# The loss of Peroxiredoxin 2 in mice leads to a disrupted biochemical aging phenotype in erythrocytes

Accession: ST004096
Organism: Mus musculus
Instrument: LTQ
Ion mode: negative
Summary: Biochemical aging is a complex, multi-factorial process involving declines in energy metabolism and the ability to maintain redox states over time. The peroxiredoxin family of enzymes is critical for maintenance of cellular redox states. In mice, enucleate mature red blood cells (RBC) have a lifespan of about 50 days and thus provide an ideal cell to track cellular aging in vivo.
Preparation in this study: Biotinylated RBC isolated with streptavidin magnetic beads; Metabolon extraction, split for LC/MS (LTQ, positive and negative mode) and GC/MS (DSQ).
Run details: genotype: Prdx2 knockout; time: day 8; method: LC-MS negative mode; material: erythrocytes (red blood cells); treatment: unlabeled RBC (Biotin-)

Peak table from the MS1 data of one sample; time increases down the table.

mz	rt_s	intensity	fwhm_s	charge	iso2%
861.6	351	1.4e4	8	-	-
677.7	351	1.0e4	4	-	-
392.3	351	9.3e3	12	-	-
538.6	351	8.1e3	10	-	-
817.4	351	7.5e3	13	-	-
639.4	351	5.7e3	6	-	-
680.8	351	5.3e3	5	-	-
605.6	351	5.0e3	2	-	-
536.7	351	4.6e3	7	-	-
258.3	351	3.2e3	4	-	-
893.7	351	2.7e3	3	-	-
505.7	352	9.9e3	8	-	-
460.4	352	7.1e3	5	-	-
681.4	352	5.8e3	9	-	-
826.3	352	4.7e3	2	-	-
863.3	352	4.7e3	5	-	-
289.2	352	4.4e3	3	-	-
400.4	352	4.3e3	7	-	-
864.0	352	4.2e3	6	-	-
599.7	352	3.0e3	8	-	-
745.6	352	1.9e3	4	-	-
695.0	352	6.1e3	3	-	-
904.8	352	6.0e3	1	-	-
168.1	352	5.6e3	38	-	-
688.0	352	5.4e3	3	-	-
497.5	352	4.8e3	5	-	-
394.2	352	4.7e3	3	-	-
867.1	352	4.5e3	3	-	-
191.2	352	4.4e3	10	-	-
878.6	352	4.3e3	6	-	-
400.9	352	4.0e3	2	-	-
314.8	352	3.7e3	3	-	-
196.1	352	3.4e3	23	-	-
218.3	352	3.4e3	8	-	-
668.1	352	3.2e3	2	-	-
467.1	352	2.8e3	2	-	-
620.0	353	1.4e4	5	-	-
868.1	353	9.8e3	5	-	-
871.2	353	8.1e3	6	-	-
464.0	353	6.6e3	3	-	-
202.2	353	5.0e3	7	-	-
379.3	353	4.1e3	4	-	-
118.2	353	3.5e3	10	-	-
604.9	353	2.7e3	4	-	-
395.3	353	7.1e3	8	-	-
690.0	353	6.5e3	3	-	-
328.8	353	6.0e3	6	-	-
411.4	353	5.9e3	9	-	-
391.2	353	4.6e3	3	-	-
287.3	353	4.4e3	3	-	-
482.3	353	4.3e3	5	-	-
385.2	353	4.1e3	3	-	-
724.4	353	3.6e3	6	-	-
428.7	353	3.4e3	3	-	-
380.4	353	3.0e3	3	-	-
433.2	353	2.7e3	5	-	-
481.2	354	8.4e3	4	-	-
692.4	354	7.6e3	13	-	-
743.6	354	5.7e3	18	-	-
452.6	354	4.7e3	4	-	-
711.4	354	4.6e3	3	-	-
373.8	354	4.4e3	3	-	-
217.1	354	4.0e3	9	-	-
336.3	354	3.3e3	4	-	-
426.7	354	2.5e3	3	-	-
901.7	354	2.4e3	3	-	-
509.5	354	1.8e3	4	-	-
693.7	354	8.5e3	3	-	-
412.4	354	6.9e3	5	-	-
524.7	354	6.0e3	2	-	-
356.0	354	5.0e3	3	-	-
640.7	354	4.0e3	3	-	-
714.5	354	3.4e3	4	-	-
629.4	354	3.2e3	3	-	-
100.2	354	3.2e3	6	-	-
342.4	354	2.6e3	7	-	-
553.4	354	2.5e3	7	-	-
782.3	354	2.3e3	9	-	-
872.3	354	8.4e3	6	-	-
744.6	354	4.5e3	18	-	-
891.8	354	2.6e3	3	-	-
474.6	355	9.1e3	5	-	-
807.2	355	5.8e3	5	-	-
598.3	355	5.6e3	2	-	-
431.3	355	4.1e3	17	-	-
440.4	355	3.4e3	7	-	-
751.3	355	2.4e3	5	-	-
166.1	355	1.4e4	49	-	-
881.9	355	1.4e4	16	-	-
200.2	355	6.8e3	14	-	-
569.5	355	6.1e3	5	-	-
905.2	355	4.0e3	9	-	-
204.3	355	3.7e3	15	-	-
388.4	355	3.3e3	10	-	-
263.3	355	3.0e3	5	-	-
683.4	355	2.7e3	5	-	-
624.6	355	2.5e3	4	-	-
453.5	355	2.4e3	6	-	-
580.5	355	2.2e3	2	-	-
704.6	355	2.2e3	5	-	-
164.2	356	1.3e4	43	-	-
690.6	356	1.1e4	8	-	-
695.7	356	7.8e3	5	-	-
231.1	356	6.8e3	10	-	-
438.5	356	5.0e3	8	-	-
543.6	356	4.7e3	7	-	-
854.6	356	4.2e3	3	-	-
429.2	356	3.4e3	10	-	-
839.9	356	3.1e3	4	-	-
433.7	356	3.0e3	4	-	-
369.2	356	2.1e3	4	-	-
316.6	356	1.3e4	7	-	-
250.3	356	9.3e3	10	-	-
905.9	356	5.2e3	10	-	-
493.3	356	4.3e3	7	-	-
614.1	356	3.7e3	5	-	-
422.5	356	3.6e3	7	-	-
540.5	356	2.9e3	6	-	-
608.8	356	2.9e3	4	-	-
703.5	356	2.0e3	3	-	-
864.2	357	5.5e3	4	-	-
865.8	357	5.5e3	5	-	-
849.4	357	3.5e3	5	-	-
449.4	357	3.1e3	3	-	-
563.6	357	2.9e3	4	-	-
434.2	357	2.2e3	5	-	-
846.2	357	1.3e4	18	-	-
722.8	357	7.1e3	6	-	-
505.3	357	5.7e3	3	-	-
280.3	357	4.1e3	11	-	-
588.6	357	2.2e3	3	-	-
587.3	357	2.2e3	3	-	-
397.4	357	1.1e4	8	-	-
637.4	357	9.6e3	9	-	-
337.4	357	9.2e3	2	-	-
828.4	357	7.8e3	4	1	-
694.4	357	7.3e3	9	-	-
395.0	357	5.3e3	3	-	-
802.3	357	4.9e3	2	-	-
736.7	357	4.9e3	4	-	-
374.3	357	4.9e3	6	-	-
338.5	357	4.6e3	3	-	-
837.6	357	3.9e3	3	-	-
258.3	357	3.1e3	4	-	-
363.7	357	2.9e3	4	-	-
841.4	358	9.9e3	5	-	-
677.7	358	8.4e3	3	-	-
398.5	358	6.8e3	3	-	-
693.2	358	6.2e3	6	-	-
376.3	358	2.2e3	9	-	-
742.5	358	1.2e4	12	-	-
881.4	358	7.9e3	3	-	-
661.0	358	7.9e3	4	-	-
815.7	358	7.8e3	3	-	-
870.4	358	7.0e3	4	-	-
351.3	358	6.7e3	20	-	-
399.3	358	5.3e3	4	-	-
508.5	358	4.8e3	2	-	-
866.4	358	3.1e3	3	-	-
641.9	358	3.0e3	3	-	-
632.7	358	2.9e3	3	-	-
234.2	358	2.7e3	2	-	-
382.4	358	2.5e3	5	-	-
731.7	359	8.0e3	5	-	-
805.3	359	6.7e3	2	-	-
466.6	359	4.9e3	7	-	-
682.1	359	4.9e3	5	-	-
592.5	359	4.5e3	4	-	-
326.4	359	3.8e3	5	-	-
892.1	359	3.7e3	3	-	-
370.8	359	3.3e3	5	-	-
925.6	359	2.8e3	8	-	-
711.6	359	2.4e3	6	-	-
606.1	359	2.4e3	4	-	-
720.8	359	1.1e4	3	-	-
816.1	359	1.1e4	14	-	-
651.7	359	6.3e3	21	-	-
740.5	359	5.8e3	8	-	-
467.4	359	3.9e3	3	-	-
334.4	359	3.7e3	21	-	-
369.4	359	3.5e3	8	-	-
578.8	359	3.2e3	5	-	-
457.4	359	3.1e3	7	-	-
304.4	359	2.6e3	3	-	-
387.1	359	2.4e3	4	-	-
795.6	360	9.7e3	4	1	-
678.7	360	7.1e3	9	-	-
710.2	360	6.0e3	7	-	-
408.4	360	5.8e3	7	-	-
868.4	360	5.4e3	3	-	-
400.1	360	5.4e3	5	-	-
442.4	360	4.5e3	8	-	-
245.2	360	4.0e3	8	-	-
235.2	360	4.0e3	7	-	-
389.2	360	3.7e3	7	-	-
880.1	360	3.6e3	4	-	-
953.5	360	3.2e3	4	-	-
685.1	360	3.1e3	4	-	-
615.2	360	3.0e3	4	-	-
523.5	360	2.3e3	3	-	-
846.7	360	1.3e4	4	-	-
721.6	360	1.1e4	13	-	-
885.1	360	8.4e3	10	-	-
530.4	360	7.9e3	2	-	-
689.5	360	7.5e3	12	-	-
401.0	360	6.7e3	4	-	-
667.7	360	6.3e3	4	-	-
357.1	360	5.3e3	3	-	-
803.2	360	4.9e3	10	-	-
539.6	360	4.8e3	12	-	-
797.5	360	4.8e3	7	-	-
521.6	360	4.5e3	4	-	-
265.3	360	4.3e3	7	-	-
534.6	360	3.9e3	5	-	-
839.3	360	3.3e3	4	-	-
302.4	360	2.8e3	11	-	-
639.7	360	1.1e4	6	-	-
645.7	360	1.0e4	10	-	-
540.6	360	8.7e3	4	-	-
863.1	360	8.4e3	8	-	-
554.6	360	6.8e3	4	-	-
487.0	360	5.7e3	2	-	-
674.7	360	5.4e3	4	-	-
696.2	360	4.7e3	3	-	-
426.4	360	4.5e3	8	-	-
890.4	360	4.2e3	6	-	-
423.6	360	4.0e3	6	-	-
688.6	360	3.9e3	7	-	-
365.3	360	3.8e3	10	-	-
705.6	360	3.6e3	5	-	-
176.1	360	3.3e3	36	-	-
377.7	360	3.2e3	4	-	-
614.2	360	2.9e3	7	-	-
555.3	361	1.3e4	4	-	-
506.7	361	1.1e4	10	-	-
569.3	361	1.0e4	2	-	-
862.2	361	9.1e3	4	-	-
314.4	361	7.1e3	5	-	-
665.7	361	6.5e3	13	-	-
598.8	361	5.7e3	3	-	-
348.4	361	5.5e3	9	-	-
354.5	361	5.3e3	9	-	-
358.3	361	4.9e3	5	-	-
616.7	361	4.7e3	8	-	-
456.2	361	4.3e3	5	-	-
361.4	361	4.1e3	4	-	-
486.2	361	4.1e3	4	-	-
926.3	361	3.3e3	5	-	-
801.9	361	3.0e3	8	-	-
714.4	361	3.0e3	5	-	-
394.0	361	2.9e3	3	-	-
666.7	361	8.4e3	7	-	-
315.3	361	6.6e3	5	-	-
259.0	361	5.7e3	15	-	-
372.5	361	5.3e3	4	-	-
126.2	361	4.7e3	13	-	-
357.4	361	4.7e3	2	-	-
210.1	361	4.6e3	11	-	-
675.7	361	4.3e3	3	-	-
140.2	361	3.4e3	10	-	-
296.4	361	2.9e3	3	-	-
156.2	361	2.8e3	10	-	-
613.3	361	2.8e3	7	-	-
395.4	362	1.2e4	4	-	-
848.4	362	8.1e3	17	-	-
720.5	362	7.2e3	12	-	-
707.8	362	5.9e3	9	-	-
722.2	362	5.7e3	8	-	-
680.7	362	4.9e3	12	-	-
202.2	362	4.1e3	8	-	-
237.2	362	3.3e3	7	-	-
657.8	362	3.1e3	4	-	-
263.2	362	3.0e3	4	-	-
401.6	362	1.9e3	4	-	-
737.3	362	1.4e4	14	-	-
406.8	362	1.3e4	4	1	-
739.4	362	7.8e3	7	-	-
868.1	362	5.5e3	4	-	-
654.0	362	4.2e3	6	-	-
209.1	362	4.1e3	5	-	-
310.3	362	4.0e3	1	-	-
710.7	362	4.0e3	3	-	-
580.0	362	3.9e3	4	-	-
577.6	362	2.0e3	4	-	-
824.4	362	1.7e3	3	-	-
478.4	363	5.8e3	8	-	-
827.3	363	5.7e3	8	-	-
707.0	363	5.4e3	4	-	-
693.6	363	5.2e3	12	-	-
815.5	363	3.6e3	5	-	-
220.2	363	3.6e3	10	-	-
701.0	363	2.5e3	3	-	-
747.4	363	1.3e4	12	-	-
363.5	363	5.2e3	4	-	-
463.5	363	4.5e3	7	-	-
272.4	363	3.8e3	12	-	-
433.4	363	3.4e3	2	-	-
686.5	363	3.3e3	10	-	-
429.1	363	3.2e3	3	-	-
625.8	363	3.0e3	6	-	-
391.5	363	2.8e3	2	-	-
647.8	364	1.4e4	4	-	-
519.5	364	1.1e4	26	-	-
282.4	364	1.0e4	8	-	-
261.3	364	1.0e4	4	-	-
278.3	364	8.4e3	5	-	-
738.5	364	8.3e3	7	-	-
152.1	364	8.1e3	41	-	-
817.2	364	7.6e3	10	-	-
411.5	364	7.4e3	3	-	-
692.7	364	6.7e3	4	-	-
178.3	364	6.4e3	5	-	-
421.3	364	6.2e3	12	-	-
353.3	364	6.0e3	3	-	-
452.3	364	5.0e3	4	-	-
656.0	364	4.8e3	7	-	-
698.5	364	4.7e3	2	-	-
880.4	364	3.4e3	4	-	-
611.6	364	3.4e3	11	-	-
416.2	364	2.8e3	7	-	-
643.1	364	2.1e3	4	-	-
595.4	364	1.1e4	10	-	-
262.3	364	6.8e3	4	-	-
826.2	364	5.1e3	7	-	-
393.5	364	5.0e3	4	-	-
640.7	364	3.7e3	5	-	-
767.5	364	1.3e4	11	-	-
805.6	364	1.3e4	7	-	-
637.6	364	8.4e3	13	-	-
634.7	364	7.5e3	12	-	-
392.6	364	6.1e3	3	-	-
271.3	364	5.9e3	9	-	-
681.8	364	5.1e3	4	-	-
412.8	364	4.9e3	6	-	-
695.9	364	3.9e3	3	-	-
715.6	364	3.3e3	3	-	-
360.4	364	3.3e3	8	-	-
898.0	364	2.5e3	3	-	-
273.3	364	2.3e3	6	-	-
522.4	364	2.1e3	6	-	-
597.3	365	1.4e4	4	1	-
748.5	365	1.1e4	6	-	-
664.7	365	9.6e3	4	-	-
654.8	365	5.7e3	14	-	-
845.2	365	5.4e3	4	-	-
732.6	365	5.3e3	6	-	-
207.2	365	5.3e3	11	-	-
724.7	365	4.3e3	8	-	-
375.3	365	4.3e3	11	-	-
160.1	365	3.9e3	12	-	-
679.9	365	3.7e3	7	-	-
307.3	365	3.6e3	8	-	-
566.6	365	3.5e3	4	-	-
581.1	365	2.9e3	5	-	-
208.2	365	2.7e3	5	-	-
879.1	365	2.0e3	4	-	-
352.9	365	1.3e4	6	-	-
690.4	365	1.2e4	14	-	-
420.4	365	8.9e3	19	-	-
373.2	365	8.8e3	12	-	-
212.2	365	7.7e3	14	-	-
708.5	365	6.4e3	13	-	-
180.1	365	5.6e3	3	-	-
635.7	365	5.5e3	10	-	-
872.3	365	5.4e3	6	-	-
358.5	365	4.0e3	6	-	-
326.6	365	3.9e3	9	-	-
555.7	365	3.8e3	9	-	-
498.4	365	3.5e3	3	-	-
479.6	365	2.9e3	3	-	-
192.2	365	2.7e3	2	-	-
451.3	365	1.8e3	3	-	-
662.7	366	1.4e4	16	-	-
396.5	366	9.7e3	3	-	-
386.9	366	6.7e3	4	-	-
676.1	366	6.7e3	3	-	-
829.9	366	6.7e3	6	-	-
507.6	366	5.4e3	3	-	-
563.8	366	4.9e3	5	-	-
706.6	366	4.8e3	3	-	-
614.7	366	3.6e3	7	-	-
389.1	366	3.5e3	2	-	-
449.5	366	3.3e3	3	-	-
593.6	366	2.8e3	2	-	-
399.2	366	7.6e3	5	-	-
329.4	366	6.7e3	11	-	-
393.0	366	6.4e3	7	-	-
291.2	366	4.9e3	4	-	-
864.1	366	4.5e3	7	-	-
413.5	366	4.4e3	6	-	-
587.6	366	4.1e3	7	-	-
315.5	366	3.8e3	4	-	-
240.2	366	2.6e3	6	-	-
489.1	366	2.2e3	5	-	-
719.6	367	1.1e4	15	-	-
264.3	367	9.4e3	10	-	-
595.0	367	6.8e3	4	-	-
850.4	367	6.4e3	7	-	-
904.8	367	5.1e3	11	-	-
668.5	367	4.3e3	9	1	-
